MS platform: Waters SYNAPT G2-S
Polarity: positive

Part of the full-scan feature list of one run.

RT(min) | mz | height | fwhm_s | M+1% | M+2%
4.72 | 462.903 | 2.1e3 | 64 | - | -
4.72 | 528.301 | 1.9e3 | 17 | - | -
4.78 | 463.022 | 5.1e3 | 26 | - | -
4.78 | 510.287 | 3.4e3 | 17 | - | -
4.86 | 208.170 | 2.4e3 | 26 | - | -
4.86 | 590.193 | 2.4e3 | 26 | - | -
4.86 | 574.218 | 2.1e3 | 26 | - | -
4.92 | 462.302 | 7.6e3 | 69 | - | -
4.92 | 436.281 | 4.7e3 | 39 | - | -
4.92 | 463.199 | 3.9e3 | 56 | - | -
4.92 | 478.293 | 3.6e3 | 30 | - | -
5.07 | 632.269 | 1.2e4 | 30 | 39 | -
5.07 | 391.282 | 1.1e4 | 21 | - | -
5.07 | 552.309 | 3.4e3 | 30 | - | -
5.07 | 598.332 | 2.8e3 | 16 | - | -
5.07 | 761.217 | 2.6e3 | 124 | - | -
5.13 | 692.392 | 1.1e4 | 21 | - | -
5.13 | 577.357 | 6.5e3 | 47 | - | -
5.13 | 559.352 | 5.9e3 | 35 | - | -
5.13 | 663.450 | 4.0e3 | 60 | - | -
5.13 | 325.213 | 2.3e3 | 34 | - | -
5.22 | 160.076 | 1.1e4 | 25 | - | -
5.22 | 596.298 | 1.1e4 | 42 | 40 | -
5.22 | 560.260 | 1.0e4 | 158 | - | -
5.22 | 297.184 | 9.5e3 | 18 | - | -
5.22 | 207.115 | 9.5e3 | 30 | - | -
5.22 | 311.200 | 7.9e3 | 18 | - | -
5.22 | 463.237 | 4.8e3 | 47 | - | -
5.22 | 650.388 | 4.7e3 | 77 | - | -
5.22 | 463.193 | 4.0e3 | 44 | - | -
5.22 | 447.309 | 3.8e3 | 26 | - | -
5.22 | 201.127 | 2.3e3 | 93 | - | -
5.22 | 172.121 | 2.2e3 | 56 | - | -
5.28 | 307.241 | 1.1e4 | 21 | - | -
5.28 | 260.185 | 9.8e3 | 30 | - | -
5.28 | 243.087 | 9.0e3 | 21 | - | -
5.28 | 243.135 | 8.8e3 | 25 | - | -
5.28 | 406.293 | 8.5e3 | 18 | - | -
5.28 | 285.184 | 6.9e3 | 21 | - | -
5.28 | 455.314 | 6.4e3 | 26 | - | -
5.28 | 395.293 | 6.4e3 | 35 | - | -
5.28 | 427.283 | 6.3e3 | 34 | - | -
5.28 | 407.294 | 6.0e3 | 30 | - | -
5.28 | 536.334 | 5.7e3 | 30 | - | -
5.28 | 425.304 | 5.4e3 | 30 | - | -
5.28 | 453.296 | 5.4e3 | 34 | - | -
5.28 | 511.283 | 5.0e3 | 226 | - | -
5.28 | 567.323 | 4.0e3 | 37 | - | -
5.28 | 649.375 | 4.0e3 | 68 | - | -
5.28 | 393.278 | 4.0e3 | 39 | - | -
5.28 | 445.293 | 4.0e3 | 34 | - | -
5.28 | 471.309 | 3.7e3 | 64 | - | -
5.28 | 541.278 | 3.6e3 | 51 | - | -
5.28 | 443.315 | 3.5e3 | 39 | - | -
5.28 | 468.345 | 3.5e3 | 56 | - | -
5.28 | 323.236 | 3.4e3 | 69 | - | -
5.28 | 523.279 | 3.3e3 | 47 | - | -
5.28 | 670.385 | 2.7e3 | 37 | - | -
5.28 | 217.158 | 2.7e3 | 116 | - | -
5.28 | 512.333 | 2.7e3 | 51 | - | -
5.36 | 680.361 | 1.1e4 | 21 | - | -
5.36 | 596.331 | 8.8e3 | 42 | 61 | -
5.36 | 517.214 | 6.8e3 | 30 | - | -
5.36 | 512.267 | 6.8e3 | 51 | - | -
5.36 | 409.308 | 6.5e3 | 39 | - | -
5.36 | 385.273 | 5.6e3 | 64 | - | -
5.36 | 437.304 | 5.5e3 | 51 | - | -
5.36 | 653.424 | 5.2e3 | 34 | - | -
5.36 | 370.245 | 5.1e3 | 34 | - | -
5.36 | 590.341 | 5.0e3 | 37 | - | -
5.36 | 629.328 | 3.8e3 | 55 | - | -
5.36 | 473.324 | 3.7e3 | 21 | - | -
5.36 | 761.584 | 2.6e3 | 39 | - | -
5.42 | 313.070 | 1.0e4 | 14 | - | -
5.42 | 489.101 | 8.8e3 | 14 | - | -
5.42 | 240.232 | 8.6e3 | 69 | - | -
5.42 | 552.270 | 8.4e3 | 26 | - | -
5.42 | 530.277 | 5.3e3 | 37 | - | -
5.42 | 268.263 | 3.7e3 | 90 | - | -
5.42 | 787.599 | 2.4e3 | 26 | - | -
5.51 | 664.342 | 7.4e3 | 26 | - | -
5.51 | 416.300 | 6.6e3 | 25 | - | -
5.51 | 508.301 | 5.9e3 | 16 | - | -
5.51 | 326.196 | 5.4e3 | 21 | - | -
5.51 | 314.091 | 5.1e3 | 17 | - | -
5.51 | 528.267 | 4.9e3 | 21 | - | -
5.57 | 351.231 | 1.0e4 | 47 | 35 | -
5.57 | 317.220 | 8.9e3 | 16 | - | -
5.57 | 333.220 | 3.6e3 | 81 | - | -
5.63 | 616.343 | 4.8e3 | 42 | - | -
5.71 | 243.102 | 1.0e4 | 26 | - | -
5.71 | 665.365 | 9.2e3 | 21 | - | -
5.71 | 308.103 | 6.3e3 | 12 | - | -
5.71 | 595.325 | 6.0e3 | 21 | - | -
5.71 | 383.111 | 5.9e3 | 16 | - | -
5.71 | 558.294 | 4.9e3 | 34 | - | -
5.71 | 610.311 | 4.6e3 | 22 | 58 | -
5.71 | 123.044 | 4.0e3 | 34 | - | -
5.71 | 561.264 | 3.5e3 | 129 | - | -
5.71 | 532.289 | 3.4e3 | 60 | - | -
5.71 | 203.179 | 1.8e3 | 30 | - | -
5.78 | 263.139 | 1.2e4 | 39 | - | -
5.78 | 431.314 | 1.0e4 | 22 | - | -
5.78 | 510.287 | 1.0e4 | 39 | - | -
5.78 | 269.225 | 9.4e3 | 21 | - | -
5.78 | 524.312 | 6.9e3 | 67 | - | -
5.78 | 484.361 | 6.5e3 | 26 | - | -
5.78 | 287.237 | 4.8e3 | 21 | - | -
5.78 | 489.317 | 4.1e3 | 47 | - | -
5.78 | 500.294 | 4.0e3 | 34 | - | -
5.78 | 173.094 | 3.2e3 | 46 | - | -
5.78 | 671.333 | 3.2e3 | 35 | - | -
5.78 | 439.289 | 3.0e3 | 21 | - | -
5.78 | 577.313 | 2.7e3 | 30 | - | -
5.78 | 590.189 | 2.6e3 | 34 | - | -
5.78 | 606.293 | 2.6e3 | 34 | - | -
5.78 | 155.011 | 2.5e3 | 59 | - | -
5.78 | 687.200 | 2.0e3 | 68 | - | -
5.78 | 612.181 | 1.9e3 | 35 | - | -
5.86 | 563.296 | 1.1e4 | 26 | - | -
5.86 | 581.307 | 1.1e4 | 17 | - | -
5.86 | 120.081 | 9.1e3 | 30 | - | -
5.86 | 637.272 | 6.2e3 | 17 | - | -
5.86 | 634.357 | 5.1e3 | 39 | - | -
5.86 | 209.154 | 4.6e3 | 63 | - | -
5.86 | 704.311 | 3.8e3 | 37 | - | -
5.86 | 560.310 | 3.6e3 | 30 | - | -
5.86 | 235.169 | 3.0e3 | 51 | - | -
5.86 | 590.195 | 3.0e3 | 26 | - | -
5.86 | 514.533 | 2.2e3 | 186 | - | -
5.92 | 215.179 | 1.2e4 | 42 | - | -
5.92 | 131.085 | 1.1e4 | 67 | - | -
5.92 | 254.202 | 1.1e4 | 39 | - | -
5.92 | 391.283 | 1.1e4 | 42 | 29 | -
5.92 | 201.164 | 1.1e4 | 64 | - | -
5.92 | 446.270 | 9.9e3 | 51 | - | -
5.92 | 133.101 | 9.9e3 | 72 | - | -
5.92 | 187.148 | 8.8e3 | 67 | - | -
5.92 | 299.200 | 7.9e3 | 34 | - | -
5.92 | 287.200 | 7.9e3 | 42 | - | -
5.92 | 507.205 | 6.6e3 | 17 | - | -
5.92 | 521.180 | 6.4e3 | 16 | - | -
5.92 | 105.070 | 6.4e3 | 67 | - | -
5.92 | 301.215 | 6.1e3 | 39 | - | -
5.92 | 221.153 | 5.2e3 | 42 | - | -
5.92 | 228.183 | 5.0e3 | 60 | - | -
5.92 | 189.164 | 4.5e3 | 67 | - | -
5.92 | 193.122 | 4.5e3 | 37 | - | -
5.92 | 117.070 | 4.4e3 | 64 | - | -
5.92 | 207.138 | 4.4e3 | 37 | - | -
5.92 | 107.086 | 4.3e3 | 60 | - | -
5.92 | 118.065 | 4.2e3 | 69 | - | -
5.92 | 121.101 | 4.1e3 | 86 | - | -
5.92 | 844.522 | 4.0e3 | 26 | - | -
5.92 | 186.136 | 3.6e3 | 240 | - | -
5.92 | 551.300 | 3.3e3 | 43 | - | -
5.92 | 233.154 | 3.3e3 | 47 | - | -
5.92 | 181.122 | 3.2e3 | 30 | - | -
5.92 | 149.132 | 3.2e3 | 115 | - | -
5.92 | 634.252 | 3.1e3 | 26 | - | -
5.92 | 275.200 | 3.0e3 | 37 | - | -
5.92 | 195.138 | 3.0e3 | 21 | - | -
5.92 | 355.938 | 2.8e3 | 26 | - | -
5.92 | 249.184 | 2.7e3 | 34 | - | -
5.92 | 109.101 | 2.7e3 | 51 | - | -
5.92 | 167.107 | 2.4e3 | 26 | - | -
5.92 | 579.237 | 2.2e3 | 21 | - | -
5.92 | 231.174 | 2.1e3 | 21 | - | -
5.92 | 123.117 | 2.1e3 | 34 | - | -
6.01 | 689.326 | 1.1e4 | 56 | 36 | -
6.01 | 647.340 | 1.0e4 | 68 | 31 | -
6.01 | 611.257 | 9.9e3 | 16 | - | -
6.01 | 428.278 | 8.9e3 | 37 | - | -
6.01 | 426.297 | 8.1e3 | 26 | - | -
6.01 | 796.522 | 5.9e3 | 35 | 37 | -
6.01 | 410.267 | 5.9e3 | 17 | - | -
6.01 | 535.298 | 5.2e3 | 37 | - | -
6.01 | 687.331 | 5.0e3 | 30 | - | -
6.01 | 562.325 | 4.2e3 | 39 | - | -
6.01 | 486.282 | 3.6e3 | 34 | - | -
6.01 | 469.230 | 3.3e3 | 21 | - | -
6.01 | 579.330 | 3.3e3 | 33 | - | -
6.01 | 820.523 | 3.3e3 | 25 | - | -
6.01 | 635.255 | 3.2e3 | 25 | - | -
6.01 | 381.250 | 3.2e3 | 34 | - | -
6.01 | 502.314 | 3.0e3 | 21 | - | -
6.01 | 289.215 | 2.8e3 | 69 | - | -
6.01 | 798.534 | 2.1e3 | 21 | - | -
6.01 | 459.245 | 1.9e3 | 30 | - | -
6.01 | 521.284 | 1.9e3 | 21 | - | -
6.07 | 703.306 | 8.8e3 | 47 | - | -
6.07 | 187.096 | 7.9e3 | 25 | - | -
6.07 | 164.057 | 6.8e3 | 16 | - | -
6.07 | 397.309 | 5.8e3 | 21 | - | -
6.07 | 595.282 | 5.5e3 | 16 | - | -
6.07 | 343.262 | 4.4e3 | 35 | - | -
6.07 | 536.263 | 4.4e3 | 30 | - | -
6.07 | 304.211 | 4.3e3 | 25 | - | -
6.07 | 531.308 | 4.3e3 | 42 | - | -
6.07 | 616.353 | 3.7e3 | 43 | - | -
6.07 | 574.218 | 3.0e3 | 30 | - | -
6.07 | 507.263 | 2.4e3 | 30 | - | -
6.13 | 514.282 | 1.2e4 | 65 | 36 | -
6.13 | 116.071 | 1.1e4 | 43 | - | -
6.13 | 360.361 | 7.0e3 | 178 | 31 | -
6.13 | 411.198 | 6.1e3 | 26 | - | -
6.13 | 338.189 | 4.3e3 | 21 | - | -
6.13 | 598.339 | 4.1e3 | 43 | - | -
6.13 | 673.354 | 4.1e3 | 25 | - | -
6.13 | 226.180 | 3.1e3 | 55 | - | -
6.13 | 243.135 | 2.9e3 | 33 | - | -
6.13 | 378.172 | 2.7e3 | 16 | - | -
6.13 | 420.134 | 2.4e3 | 16 | - | -
6.13 | 721.502 | 2.3e3 | 59 | - | -
6.13 | 230.248 | 2.3e3 | 43 | - | -
6.13 | 194.154 | 1.7e3 | 80 | - | -
6.21 | 429.260 | 9.2e3 | 37 | 33 | -
6.21 | 285.123 | 6.8e3 | 21 | - | -
6.21 | 427.172 | 6.5e3 | 17 | - | -
6.21 | 302.195 | 5.2e3 | 21 | - | -
6.21 | 554.282 | 5.1e3 | 17 | - | -
6.21 | 177.164 | 5.0e3 | 21 | - | -
6.21 | 187.110 | 4.8e3 | 35 | - | -
6.21 | 439.319 | 4.1e3 | 51 | - | -
6.21 | 302.149 | 3.5e3 | 17 | - | -
6.21 | 359.257 | 3.0e3 | 30 | - | -
6.21 | 284.331 | 3.0e3 | 93 | - | -
6.21 | 421.308 | 2.9e3 | 47 | - | -
6.21 | 835.235 | 2.8e3 | 131 | - | -
6.21 | 724.250 | 2.6e3 | 21 | - | -
6.21 | 318.229 | 2.4e3 | 25 | - | -
6.21 | 458.470 | 1.9e3 | 177 | - | -
6.21 | 539.259 | 1.9e3 | 33 | - | -
6.21 | 280.096 | 1.8e3 | 97 | - | -
6.21 | 311.201 | 1.6e3 | 17 | - | -
6.27 | 385.272 | 1.2e4 | 21 | - | -
6.27 | 580.338 | 8.2e3 | 42 | - | -
6.27 | 526.311 | 8.0e3 | 21 | - | -
6.27 | 106.050 | 5.3e3 | 12 | - | -
6.27 | 584.235 | 4.7e3 | 22 | - | -
6.27 | 548.292 | 4.5e3 | 17 | - | -
6.36 | 585.281 | 1.1e4 | 21 | - | -
6.36 | 269.226 | 7.9e3 | 21 | - | -
6.36 | 597.340 | 6.6e3 | 38 | - | -
6.36 | 615.350 | 6.5e3 | 47 | - | -
6.36 | 522.283 | 3.8e3 | 77 | - | -
6.36 | 287.237 | 3.5e3 | 17 | - | -
6.36 | 563.331 | 3.1e3 | 47 | - | -
6.42 | 269.088 | 8.0e3 | 17 | - | -
6.42 | 120.019 | 6.6e3 | 17 | - | -
6.42 | 329.025 | 6.5e3 | 21 | - | -
6.42 | 637.273 | 5.5e3 | 17 | - | -
6.42 | 235.014 | 2.4e3 | 17 | - | -
6.50 | 611.256 | 9.9e3 | 12 | - | -
6.50 | 542.226 | 8.8e3 | 16 | - | -
6.50 | 526.253 | 7.6e3 | 21 | - | -
6.50 | 344.999 | 5.9e3 | 35 | - | -
6.50 | 513.288 | 1.8e3 | 47 | - | -
6.56 | 448.304 | 1.2e4 | 25 | - | -
6.56 | 531.294 | 6.8e3 | 21 | - | -
6.56 | 513.280 | 4.4e3 | 38 | - | -
6.56 | 549.304 | 3.8e3 | 21 | - | -
6.56 | 328.175 | 2.4e3 | 16 | - | -
6.56 | 673.348 | 1.7e3 | 33 | - | -
6.56 | 307.164 | 1.6e3 | 16 | - | -
6.62 | 173.081 | 1.1e4 | 21 | - | -
6.62 | 726.156 | 1.0e4 | 16 | 33 | 44
6.62 | 255.112 | 7.4e3 | 16 | - | -
6.62 | 299.236 | 5.5e3 | 21 | - | -
6.62 | 532.299 | 4.7e3 | 30 | - | -
6.62 | 581.343 | 3.0e3 | 30 | - | -
6.62 | 271.205 | 2.7e3 | 51 | - | -
6.62 | 511.213 | 2.6e3 | 26 | - | -
6.62 | 463.235 | 1.7e3 | 21 | - | -
6.62 | 240.268 | 1.7e3 | 101 | - | -
6.70 | 710.119 | 8.8e3 | 17 | - | -
6.70 | 535.303 | 6.6e3 | 21 | 38 | -
6.70 | 678.172 | 6.2e3 | 26 | - | -
6.70 | 516.115 | 4.4e3 | 17 | - | -
6.70 | 149.060 | 3.9e3 | 30 | - | -
6.70 | 663.312 | 3.9e3 | 21 | - | -
6.70 | 458.346 | 3.5e3 | 21 | - | -
6.70 | 585.336 | 3.4e3 | 42 | - | -
6.70 | 215.142 | 2.3e3 | 26 | - | -
6.70 | 518.307 | 2.2e3 | 21 | - | -
6.70 | 807.567 | 1.7e3 | 51 | - | -
6.70 | 427.285 | 1.5e3 | 47 | - | -
6.76 | 303.170 | 1.2e4 | 17 | - | -
6.76 | 126.022 | 1.1e4 | 17 | - | -
6.76 | 516.296 | 1.1e4 | 17 | - | -
6.76 | 645.331 | 1.0e4 | 14 | - | -
6.76 | 470.263 | 1.0e4 | 17 | - | -
6.76 | 533.322 | 1.0e4 | 22 | - | -
6.76 | 700.309 | 9.7e3 | 21 | 41 | -
6.76 | 460.304 | 9.3e3 | 21 | 35 | -
6.76 | 395.254 | 8.9e3 | 17 | - | -
6.76 | 542.250 | 8.8e3 | 21 | 29 | -
6.76 | 484.247 | 8.7e3 | 17 | - | -
6.76 | 420.220 | 8.4e3 | 17 | - | -
6.76 | 181.104 | 7.6e3 | 12 | - | -
6.76 | 352.158 | 7.2e3 | 17 | - | -
6.76 | 208.064 | 7.1e3 | 17 | - | -
6.76 | 539.281 | 7.0e3 | 25 | - | -
6.76 | 525.370 | 6.7e3 | 43 | - | -
6.76 | 354.172 | 6.7e3 | 17 | - | -
6.76 | 179.085 | 6.3e3 | 21 | - | -
6.76 | 758.565 | 6.3e3 | 21 | - | -
6.76 | 299.054 | 6.1e3 | 17 | - | -
6.76 | 191.085 | 5.9e3 | 17 | - | -
6.76 | 557.321 | 5.8e3 | 25 | - | -
6.76 | 556.307 | 5.7e3 | 22 | - | -
6.76 | 598.362 | 5.6e3 | 22 | - | -
6.76 | 476.299 | 4.8e3 | 33 | - | -
6.76 | 664.367 | 4.3e3 | 21 | - | -
6.76 | 684.336 | 4.0e3 | 17 | - | -
6.76 | 648.391 | 3.9e3 | 52 | - | -
6.76 | 457.333 | 3.9e3 | 30 | - | -
6.76 | 782.565 | 3.6e3 | 51 | - | -
6.76 | 189.127 | 2.5e3 | 22 | - | -
6.85 | 633.301 | 1.1e4 | 26 | 45 | 17
6.85 | 617.328 | 4.9e3 | 38 | 43 | -
6.85 | 631.345 | 2.8e3 | 33 | - | -
6.85 | 326.378 | 1.9e3 | 138 | - | -
6.91 | 185.097 | 1.1e4 | 25 | - | -
6.91 | 142.065 | 7.5e3 | 17 | - | -
6.91 | 143.073 | 7.4e3 | 12 | - | -
6.91 | 132.081 | 7.0e3 | 12 | - | -
6.91 | 305.303 | 5.6e3 | 279 | - | -
6.91 | 115.054 | 3.8e3 | 17 | - | -
6.91 | 243.044 | 2.7e3 | 16 | - | -
6.91 | 455.317 | 1.6e3 | 21 | - | -
6.91 | 486.502 | 1.4e3 | 91 | - | -
6.99 | 413.303 | 9.5e3 | 21 | - | -
6.99 | 473.082 | 6.7e3 | 12 | - | -
6.99 | 501.330 | 4.0e3 | 12 | - | -
6.99 | 537.352 | 3.9e3 | 38 | - | -
6.99 | 559.333 | 2.6e3 | 42 | - | -
6.99 | 705.319 | 1.8e3 | 38 | - | -
7.05 | 332.206 | 1.0e4 | 17 | - | -
7.05 | 333.066 | 5.8e3 | 17 | - | -
7.05 | 271.060 | 3.6e3 | 42 | - | -
7.05 | 529.294 | 3.3e3 | 30 | - | -
7.05 | 563.318 | 2.0e3 | 42 | - | -
7.05 | 112.112 | 2.0e3 | 26 | - | -
7.05 | 677.337 | 9.5e2 | 33 | - | -
7.11 | 823.351 | 8.4e3 | 16 | 49 | -
7.11 | 239.114 | 6.7e3 | 21 | - | -
7.11 | 562.325 | 5.7e3 | 26 | - | -
7.11 | 282.049 | 5.6e3 | 21 | - | -
7.11 | 558.294 | 5.5e3 | 17 | - | -
7.11 | 621.284 | 5.3e3 | 16 | - | -
7.11 | 785.394 | 4.9e3 | 21 | - | -
7.11 | 844.522 | 4.5e3 | 21 | - | -
7.11 | 237.134 | 4.3e3 | 21 | - | -
7.11 | 317.092 | 4.0e3 | 16 | - | -
7.11 | 381.250 | 3.6e3 | 12 | - | -
7.11 | 219.124 | 3.3e3 | 17 | - | -
7.11 | 606.293 | 3.2e3 | 26 | - | -
7.11 | 582.293 | 2.7e3 | 21 | - | -
7.11 | 248.150 | 2.6e3 | 16 | - | -
7.11 | 214.091 | 2.5e3 | 30 | - | -
7.11 | 560.310 | 2.5e3 | 25 | - | -
7.11 | 556.260 | 2.2e3 | 35 | - | -
7.11 | 308.217 | 2.1e3 | 21 | - | -
7.11 | 395.167 | 1.8e3 | 30 | - | -
7.11 | 129.139 | 1.6e3 | 17 | - | -
7.11 | 252.171 | 1.4e3 | 38 | - | -
7.11 | 780.548 | 1.1e3 | 33 | - | -
7.20 | 249.134 | 1.1e4 | 21 | - | -
7.20 | 155.082 | 1.1e4 | 17 | - | -
7.20 | 260.052 | 9.2e3 | 14 | - | -
7.20 | 548.333 | 7.6e3 | 12 | - | -
7.20 | 226.069 | 7.2e3 | 14 | - | -
7.20 | 546.351 | 6.4e3 | 33 | - | -
7.20 | 100.076 | 6.2e3 | 25 | - | -
7.20 | 675.349 | 5.2e3 | 14 | - | -
7.20 | 463.243 | 5.1e3 | 30 | - | -
7.20 | 463.194 | 5.0e3 | 21 | - | -
7.20 | 579.290 | 4.8e3 | 21 | - | -
7.20 | 144.066 | 4.2e3 | 17 | - | -
7.20 | 560.340 | 3.9e3 | 21 | - | -
7.20 | 518.318 | 3.5e3 | 21 | - | -
7.20 | 186.076 | 3.5e3 | 17 | - | -
7.20 | 134.118 | 3.4e3 | 33 | - | -
7.20 | 322.212 | 2.2e3 | 17 | - | -
7.20 | 385.280 | 2.1e3 | 17 | - | -
7.20 | 204.113 | 1.9e3 | 21 | - | -
7.20 | 560.264 | 1.6e3 | 35 | - | -
7.20 | 653.262 | 1.6e3 | 29 | - | -
7.20 | 439.193 | 1.5e3 | 30 | - | -
7.20 | 309.218 | 1.5e3 | 26 | - | -
7.20 | 760.230 | 1.5e3 | 42 | - | -
7.20 | 169.134 | 1.4e3 | 33 | - | -
7.20 | 570.315 | 1.2e3 | 26 | - | -
7.26 | 429.239 | 9.3e3 | 35 | 37 | -
7.26 | 343.164 | 6.7e3 | 22 | - | -
7.26 | 125.071 | 5.8e3 | 14 | - | -
7.26 | 344.171 | 5.6e3 | 17 | - | -
7.26 | 203.102 | 5.2e3 | 21 | - | -
7.26 | 629.271 | 4.4e3 | 21 | - | -
